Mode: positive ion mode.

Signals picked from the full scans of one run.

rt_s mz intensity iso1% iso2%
230 414.335 8.8e3 29 -
230 255.945 1.3e4 - -
230 315.175 5.3e3 - -
230 272.933 8.6e3 - -
230 177.951 5.1e3 - -
231 255.010 3.7e3 - -
231 389.247 3.4e3 - -
232 866.866 4.0e3 - -
232 867.072 3.7e3 - -
232 754.513 3.3e3 - -
232 308.222 4.7e3 - -
232 784.580 4.2e3 - -
232 282.903 3.8e3 - -
233 272.936 8.7e3 - -
233 207.094 7.6e3 - -
233 714.720 4.9e3 117 -
233 249.918 3.1e3 - -
234 229.139 3.1e3 - -
235 758.566 9.0e3 - -
235 177.953 5.6e3 - -
235 782.565 3.3e3 - -
235 800.582 5.5e3 - -
235 800.404 4.5e3 - -
236 960.690 3.5e3 - -
236 760.578 5.8e3 51 -
239 272.933 7.3e3 - -
239 760.583 4.6e3 - -
240 257.975 3.4e3 - -
240 218.977 3.4e3 - -
241 236.999 5.4e3 - -
241 188.919 1.5e4 - -
241 273.955 7.7e3 - -
241 229.143 3.3e3 - -
241 216.949 3.3e3 - -
241 299.101 4.7e3 - -
241 218.974 3.3e3 - -
242 447.234 1.5e4 24 -
242 172.065 7.0e3 - -
242 452.313 7.0e3 - -
242 181.069 5.0e3 - -
242 209.132 4.5e3 - -
244 758.576 4.1e3 - -
244 282.907 3.3e3 - -
245 282.903 3.1e3 - -
246 218.151 5.0e3 - -
246 366.138 3.7e3 - -
246 512.196 3.4e3 - -
246 257.975 3.2e3 - -
246 427.266 7.4e3 26 -
247 452.313 5.5e3 28 -
248 296.117 8.5e3 - -
248 218.977 3.3e3 - -
248 299.109 1.0e4 - -
250 255.010 3.6e3 - -
250 375.235 6.5e3 - -
251 250.112 1.0e4 - -
252 213.145 8.3e3 - -
252 218.977 3.4e3 - -
253 487.150 4.0e3 - -
253 357.137 4.4e3 - -
253 261.110 9.2e3 - -
254 452.312 6.2e3 - -
254 272.933 7.2e3 - -
254 307.182 3.6e3 - -
254 382.153 2.3e4 18 -
254 218.151 5.2e3 - -
254 90.526 3.6e3 - -
255 853.443 3.7e3 - -
255 853.278 3.4e3 - -
256 356.076 3.4e3 - -
256 439.161 8.7e3 20 -
256 219.171 5.4e3 - -
256 434.159 2.0e4 - -
256 463.142 1.7e4 - -
256 456.168 1.3e4 - -
256 435.380 6.5e3 - -
256 469.134 5.4e3 - -
256 142.068 3.5e3 - -
256 483.137 3.2e3 - -
257 401.179 2.0e4 19 50
257 429.164 7.8e3 - -
257 475.122 5.4e3 27 -
257 474.130 6.7e3 - -
257 257.979 3.3e3 - -
257 202.215 9.6e3 - -
258 423.234 8.7e3 - -
259 387.205 4.5e3 - -
259 370.196 4.3e3 - -
259 369.196 2.3e4 17 -
259 277.216 7.9e3 - -
259 295.226 7.7e3 - -
259 176.096 4.6e3 - -
259 163.075 3.9e3 - -
259 290.074 9.1e3 - -
259 292.073 4.2e3 - -
260 90.507 3.5e3 - -
261 262.239 1.4e4 - -
261 283.130 7.8e3 - -
261 199.436 7.7e3 - -
261 301.145 5.4e3 - -
261 205.189 3.4e3 - -
261 283.134 8.8e3 - -
261 100.075 6.1e3 - -
261 256.954 3.6e3 - -
261 257.975 3.4e3 - -
261 627.535 3.3e3 - -
262 400.249 6.0e3 - -
263 257.979 3.2e3 - -
263 282.903 3.6e3 - -
263 226.215 3.6e3 - -
264 429.224 1.1e4 23 -
264 245.135 6.8e3 - -
264 163.075 5.5e3 - -
264 236.999 5.4e3 - -
265 272.933 8.5e3 - -
265 177.953 5.8e3 - -
265 216.098 5.8e3 - -
266 210.184 4.4e3 - -
266 90.507 3.8e3 - -
266 181.084 3.4e3 - -
266 90.525 3.5e3 - -
267 416.247 1.0e4 27 -
267 256.954 3.3e3 - -
267 218.151 6.1e3 - -
267 400.250 4.6e3 - -
268 126.990 5.2e3 - -
269 70.013 3.6e3 - -
269 273.951 3.3e3 - -
270 208.944 6.5e3 - -
270 237.002 4.9e3 - -
270 192.137 4.2e3 - -
270 104.009 3.6e3 - -
271 198.939 1.8e4 - -
271 188.919 1.5e4 - -
271 316.054 1.3e4 - -
271 318.878 1.3e4 - -
271 231.907 1.0e4 - -
271 151.035 9.0e3 - -
271 429.255 7.3e3 - -
271 273.955 6.9e3 - -
271 100.111 4.1e3 - -
271 90.526 4.6e3 - -
271 282.903 4.0e3 - -
271 627.532 3.7e3 58 -
272 353.246 6.0e3 - -
272 371.261 3.3e3 - -
272 206.066 1.3e4 9 -
272 272.936 8.3e3 - -
272 181.122 4.9e3 - -
273 237.002 5.0e3 - -
273 301.077 3.4e3 - -
274 557.220 8.8e3 23 -
274 218.977 3.9e3 - -
274 90.507 3.6e3 - -
274 218.151 5.7e3 - -
274 552.268 3.6e3 - -
274 416.248 7.2e3 27 -
274 380.279 3.5e3 - -
274 256.958 3.3e3 - -
275 126.992 5.1e3 - -
275 236.999 5.0e3 - -
275 272.200 4.0e3 - -
276 287.173 7.6e3 18 -
276 393.197 3.8e3 - -
277 377.230 4.0e3 - -
277 197.173 1.4e4 - -
277 367.137 6.3e3 - -
277 229.139 3.9e3 - -
278 261.110 4.1e3 - -
279 250.177 1.5e4 - -
279 344.871 3.7e3 - -
279 112.978 1.6e4 - -
279 282.903 3.9e3 - -
280 237.002 5.0e3 - -
280 176.553 3.6e3 - -
280 301.073 4.9e3 - -
280 362.191 3.2e3 - -
281 104.009 3.3e3 - -
282 255.945 1.2e4 - -
282 272.190 4.0e3 - -
282 345.110 7.5e3 - -
282 257.979 3.4e3 - -
283 247.176 6.1e3 - -
283 128.951 1.6e4 - -
283 273.955 3.2e3 - -
283 259.120 1.1e4 - -
283 277.130 5.7e3 - -
283 127.575 4.6e3 - -
284 292.153 2.1e4 15 -
284 583.254 7.3e3 32 -
285 282.907 4.4e3 - -
285 273.951 3.4e3 - -
286 237.002 5.5e3 - -
286 176.555 3.7e3 - -
286 261.110 3.3e3 - -
286 627.533 3.2e3 - -
286 231.907 6.8e3 - -
286 255.010 3.6e3 - -
286 278.027 3.3e3 - -
287 359.289 4.6e3 - -
